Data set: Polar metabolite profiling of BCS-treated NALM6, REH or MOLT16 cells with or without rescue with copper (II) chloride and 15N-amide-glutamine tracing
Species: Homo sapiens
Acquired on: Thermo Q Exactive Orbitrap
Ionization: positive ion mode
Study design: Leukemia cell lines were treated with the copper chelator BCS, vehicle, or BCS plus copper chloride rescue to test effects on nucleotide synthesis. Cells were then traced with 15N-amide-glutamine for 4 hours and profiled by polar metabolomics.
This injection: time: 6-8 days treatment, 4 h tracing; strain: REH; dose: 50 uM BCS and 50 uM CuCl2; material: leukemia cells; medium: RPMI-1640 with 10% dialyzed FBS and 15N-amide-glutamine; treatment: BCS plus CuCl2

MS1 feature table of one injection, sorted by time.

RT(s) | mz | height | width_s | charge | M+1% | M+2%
537 | 81.045 | 7.9e5 | 15 | - | - | -
537 | 85.040 | 5.0e5 | 15 | - | - | -
537 | 114.066 | 2.6e5 | 13 | - | - | -
537 | 195.135 | 1.9e5 | 15 | - | - | -
537 | 111.079 | 1.2e5 | 10 | - | - | -
537 | 378.101 | 9.9e4 | 12 | - | - | -
537 | 84.056 | 8.8e4 | 13 | - | - | -
539 | 345.091 | 9.3e4 | 10 | - | - | -
539 | 237.163 | 6.7e4 | 10 | - | - | -
540 | 248.034 | 8.2e5 | 12 | - | - | -
540 | 323.093 | 7.8e5 | 15 | - | - | -
540 | 391.097 | 5.2e5 | 10 | - | - | -
540 | 214.032 | 5.0e5 | 13 | - | - | -
540 | 380.081 | 3.8e5 | 15 | - | - | -
540 | 419.081 | 3.5e5 | 15 | - | - | -
540 | 430.108 | 3.4e5 | 13 | - | - | -
540 | 110.071 | 2.8e5 | 16 | - | - | -
540 | 334.123 | 2.3e5 | 15 | - | - | -
540 | 285.104 | 1.8e5 | 4 | - | - | -
540 | 316.063 | 1.6e5 | 16 | - | - | -
540 | 361.086 | 1.5e5 | 12 | - | - | -
540 | 335.107 | 1.0e5 | 10 | - | - | -
540 | 130.159 | 1.0e5 | 10 | - | - | -
540 | 324.091 | 8.5e4 | 9 | - | - | -
542 | 275.087 | 8.3e5 | 15 | - | - | -
542 | 269.099 | 7.7e5 | 15 | - | - | -
542 | 293.086 | 7.3e5 | 16 | - | - | -
542 | 247.092 | 6.2e5 | 15 | - | - | -
542 | 102.068 | 6.2e5 | 4 | - | - | -
542 | 125.076 | 5.6e5 | 7 | - | - | -
542 | 155.045 | 5.5e5 | 15 | - | - | -
542 | 106.086 | 5.3e5 | 7 | - | - | -
542 | 204.044 | 5.2e5 | 18 | - | - | -
542 | 367.037 | 5.2e5 | 15 | - | - | -
542 | 275.075 | 5.2e5 | 15 | - | - | -
542 | 164.085 | 5.1e5 | 12 | - | - | -
542 | 208.045 | 4.5e5 | 9 | - | - | -
542 | 238.092 | 4.3e5 | 9 | - | - | -
542 | 339.106 | 4.3e5 | 7 | - | - | -
542 | 237.108 | 3.8e5 | 7 | - | - | -
542 | 190.035 | 3.4e5 | 19 | - | - | -
542 | 86.060 | 3.1e5 | 7 | - | - | -
542 | 123.041 | 3.0e5 | 19 | - | - | -
542 | 223.092 | 2.7e5 | 9 | - | - | -
542 | 72.081 | 2.6e5 | 9 | - | - | -
542 | 213.099 | 2.6e5 | 16 | - | - | -
542 | 164.067 | 2.6e5 | 16 | - | - | -
542 | 172.133 | 1.9e5 | 13 | - | - | -
542 | 353.118 | 1.7e5 | 31 | - | - | -
542 | 119.045 | 1.7e5 | 12 | - | - | -
542 | 351.102 | 1.6e5 | 35 | - | - | -
542 | 146.165 | 1.4e5 | 10 | - | - | -
542 | 102.128 | 1.3e5 | 12 | - | - | -
542 | 229.082 | 1.2e5 | 12 | - | - | -
542 | 502.137 | 1.1e5 | 6 | - | - | -
542 | 252.107 | 1.1e5 | 12 | - | - | -
542 | 89.071 | 1.0e5 | 6 | - | - | -
542 | 177.087 | 1.0e5 | 13 | - | - | -
542 | 243.049 | 9.7e4 | 15 | - | - | -
542 | 188.103 | 9.5e4 | 9 | - | - | -
542 | 162.040 | 8.9e4 | 12 | - | - | -
542 | 152.034 | 8.5e4 | 27 | - | - | -
543 | 244.190 | 5.5e5 | 12 | - | - | -
543 | 185.092 | 5.2e5 | 9 | - | - | -
543 | 116.071 | 5.2e5 | 7 | - | - | -
543 | 228.111 | 3.4e5 | 7 | - | - | -
543 | 164.091 | 2.4e5 | 9 | - | - | -
543 | 225.072 | 2.2e5 | 7 | - | - | -
543 | 175.043 | 1.7e5 | 12 | - | - | -
543 | 189.087 | 1.7e5 | 13 | - | - | -
543 | 307.112 | 1.6e5 | 22 | - | - | -
543 | 192.040 | 1.3e5 | 9 | - | - | -
543 | 117.066 | 1.3e5 | 28 | - | - | -
543 | 267.118 | 1.2e5 | 12 | - | - | -
543 | 289.102 | 1.2e5 | 12 | - | - | -
543 | 383.011 | 1.2e5 | 7 | - | - | -
543 | 145.061 | 1.1e5 | 7 | - | - | -
543 | 265.102 | 1.1e5 | 6 | - | - | -
543 | 279.089 | 1.1e5 | 12 | - | - | -
543 | 343.075 | 1.1e5 | 9 | - | - | -
543 | 128.082 | 1.0e5 | 6 | - | - | -
543 | 151.087 | 9.3e4 | 24 | - | - | -
543 | 210.097 | 8.7e4 | 18 | - | - | -
545 | 420.331 | 8.5e5 | 16 | - | - | -
545 | 136.062 | 6.1e5 | 13 | - | - | -
545 | 280.135 | 5.9e5 | 18 | - | - | -
545 | 437.091 | 5.8e5 | 23 | - | - | -
545 | 296.130 | 5.7e5 | 13 | - | - | -
545 | 73.790 | 5.0e5 | 10 | - | - | -
545 | 130.043 | 4.3e5 | 13 | - | - | -
545 | 135.081 | 3.3e5 | 18 | - | - | -
545 | 686.093 | 3.0e5 | 12 | - | - | -
545 | 243.097 | 2.7e5 | 10 | - | - | -
545 | 189.196 | 2.1e5 | 16 | - | - | -
545 | 212.165 | 1.9e5 | 7 | - | - | -
545 | 190.108 | 1.5e5 | 10 | - | - | -
545 | 362.107 | 1.3e5 | 12 | - | - | -
545 | 194.085 | 1.2e5 | 13 | - | - | -
545 | 181.097 | 1.2e5 | 6 | - | - | -
545 | 327.007 | 1.1e5 | 24 | - | - | -
